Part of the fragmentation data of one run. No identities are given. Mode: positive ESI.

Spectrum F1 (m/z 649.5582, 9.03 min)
strong (>30%): 150.0495 276.0488 278.0650 304.0702 362.1106 389.2560 390.2605 417.3195 489.3519 520.0798 606.3792 647.3486 647.4239 647.8523

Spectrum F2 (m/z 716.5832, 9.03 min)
strong (>30%): 652.3737
medium (5-30%): 530.2650 650.3553 651.3676 653.3766 714.3509
weak (<5%): 334.6724 438.2969 481.3370 670.3843

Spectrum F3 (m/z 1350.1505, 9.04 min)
strong (>30%): 652.3732 653.3784
medium (5-30%): 650.3595 651.3742 654.3740 655.3850 716.3652 717.3724 718.3739 720.3640 721.3640 1347.7737
weak (<5%): 1284.7637 1346.7623

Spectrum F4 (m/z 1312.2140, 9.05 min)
strong (>30%): 652.3735 653.3754 682.4374 683.4417
medium (5-30%): 603.3071 631.3918 636.4546 650.3589 654.3799 655.3541 678.3981 679.3928 680.3863 684.4435

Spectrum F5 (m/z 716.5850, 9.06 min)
strong (>30%): 652.3734
medium (5-30%): 214.0791 333.6663 334.6740 410.3093 481.3374 650.3563 651.3698 653.3776 654.3654
weak (<5%): 343.1746 714.3483

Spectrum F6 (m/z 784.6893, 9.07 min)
strong (>30%): 481.3368 573.2958 652.3780 653.3712
medium (5-30%): 206.0815 438.2946 482.3379 530.2693 590.7106 650.3575 654.3794 702.3690 716.3687 736.3224

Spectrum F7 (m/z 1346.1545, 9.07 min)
strong (>30%): 652.3743
medium (5-30%): 650.3562 651.3564 653.3785 654.3797 714.3448 715.3497 716.3715 718.3793 720.3643 1343.7357
weak (<5%): 655.3672 721.3825

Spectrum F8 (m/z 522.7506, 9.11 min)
strong (>30%): 270.2817 334.6727 343.6611 343.8124 359.9360 371.2533 372.2318 382.1463 425.1486 427.3470 434.3115 458.2334 472.1110 512.2930

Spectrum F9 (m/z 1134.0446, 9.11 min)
strong (>30%): 652.3755 653.3771
medium (5-30%): 654.3795
weak (<5%): 655.3763

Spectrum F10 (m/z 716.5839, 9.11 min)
strong (>30%): 652.3741 653.3765
medium (5-30%): 187.1596 214.0834 219.1567 361.0545 399.0952 418.0744 458.1396 525.2986 548.2678 636.3926 650.3466 714.3471

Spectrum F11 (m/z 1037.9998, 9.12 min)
strong (>30%): 652.3763 653.3752
medium (5-30%): 654.3782 655.3726
weak (<5%): 288.9207

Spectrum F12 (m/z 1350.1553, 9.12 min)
strong (>30%): 652.3721 653.3728
medium (5-30%): 388.8166 430.7563 650.3455 651.3475 654.3879 669.3589 714.6514 717.3707 719.3400 720.3618 722.2908 1082.5437

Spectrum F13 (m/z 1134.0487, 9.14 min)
strong (>30%): 652.3748 653.3746
medium (5-30%): 652.1293 652.7292 654.3790 657.1198 674.3534
weak (<5%): 392.8540 607.3897 652.4902 686.9085 802.3792 1072.8815

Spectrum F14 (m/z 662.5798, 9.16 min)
strong (>30%): 150.0892 388.3234 416.3127 659.3687
medium (5-30%): 130.0887 131.0917 184.0496 257.1030 355.0254 417.3168 418.3239 513.7537 581.2577 596.4078

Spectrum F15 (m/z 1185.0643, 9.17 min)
strong (>30%): 652.3744 653.3769
medium (5-30%): 158.9634 555.3179 651.3557 654.3790 655.3757
weak (<5%): 288.9126 366.1134 438.8616 561.4440 653.1223 668.3245 686.3969

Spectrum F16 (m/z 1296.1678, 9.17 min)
strong (>30%): 652.3758 666.3907 667.3904
medium (5-30%): 653.3792 654.3766 668.3845 669.3862

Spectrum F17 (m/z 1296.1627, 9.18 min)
strong (>30%): 652.3748 653.3768 666.3889 667.3913
medium (5-30%): 654.3735 668.3918 669.3969
weak (<5%): 650.3806

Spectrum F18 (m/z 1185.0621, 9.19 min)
strong (>30%): 652.3734 653.3748
medium (5-30%): 161.1235 552.2567 561.4328 650.3540 652.2598 654.3647 654.3957 655.3733 814.7258 830.7903 871.2971 943.8326

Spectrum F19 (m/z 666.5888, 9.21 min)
strong (>30%): 150.0870 220.0936 226.9481 320.1050 389.2590 414.2930 417.3084 417.3344 485.3220 638.3516 663.3750

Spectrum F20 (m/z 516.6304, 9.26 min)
strong (>30%): 107.0958 123.1182 211.2219 222.2245 224.2345 225.2597 267.2543 289.2582 290.2804 291.2859 306.2916 437.3001 513.3080 514.8152

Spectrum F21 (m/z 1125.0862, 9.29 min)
strong (>30%): 652.3768 653.3780
medium (5-30%): 654.3792
weak (<5%): 655.3815

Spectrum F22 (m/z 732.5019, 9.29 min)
strong (>30%): 730.2874
medium (5-30%): 263.1239 279.0754 332.8847 334.6701 340.0878 342.0464 495.3681 575.0552 666.3937 667.3920 728.8365 730.0621 730.3992

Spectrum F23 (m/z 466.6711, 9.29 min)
strong (>30%): 174.9468 203.0638 242.2854 300.1599 319.2751 351.3111 353.2985 353.8112 379.2493 398.9759 405.3259 417.3302 464.3141 465.1698

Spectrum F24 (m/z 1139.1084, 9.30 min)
strong (>30%): 666.3915 667.3936
medium (5-30%): 652.3727 664.3809 668.3931
weak (<5%): 226.9464 653.3838 1131.6914

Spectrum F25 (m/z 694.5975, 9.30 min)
strong (>30%): 150.0888 416.3148 417.3191
medium (5-30%): 151.0904 170.1002 221.2358 278.2016 388.3188 400.1933 438.1237 499.1211 613.4174 691.4540 692.4670

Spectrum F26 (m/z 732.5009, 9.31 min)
strong (>30%): 263.1239 666.3855 730.2873
medium (5-30%): 243.0754 264.1290 305.2667 376.1230 435.2528 493.9974 495.3727 496.3679 619.2810 626.5333 667.3941

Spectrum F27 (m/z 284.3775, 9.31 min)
strong (>30%): 158.1535 217.1190 230.1420 248.8844 259.1235 267.2563 275.0529 282.2789 282.7273

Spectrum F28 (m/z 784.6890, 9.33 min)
strong (>30%): 481.3412 482.3400 573.2949 652.3757 702.3749 703.3800
medium (5-30%): 382.3017 410.3007 423.3460 424.3557 574.2986 650.3588 704.3826 716.3727

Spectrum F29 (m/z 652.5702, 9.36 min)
strong (>30%): 650.3561
medium (5-30%): 306.0844 389.2669 390.2632 391.2553 649.3649

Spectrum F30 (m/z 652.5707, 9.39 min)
strong (>30%): 650.3582
medium (5-30%): 206.0775 306.0851 307.1036 332.2878 344.1961 347.1860 389.2616 390.2590 472.3788 550.2290 634.1799 640.5058 641.2414

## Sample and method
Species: Cyanobacteria
Instrument: maXis
Preparation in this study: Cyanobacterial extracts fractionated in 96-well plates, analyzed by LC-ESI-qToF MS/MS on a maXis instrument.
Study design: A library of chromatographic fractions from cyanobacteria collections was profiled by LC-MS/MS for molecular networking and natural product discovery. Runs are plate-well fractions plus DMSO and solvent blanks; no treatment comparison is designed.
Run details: method: LC-ESI-qToF MS/MS, maXis
Data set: Cyanobacteria
Accession: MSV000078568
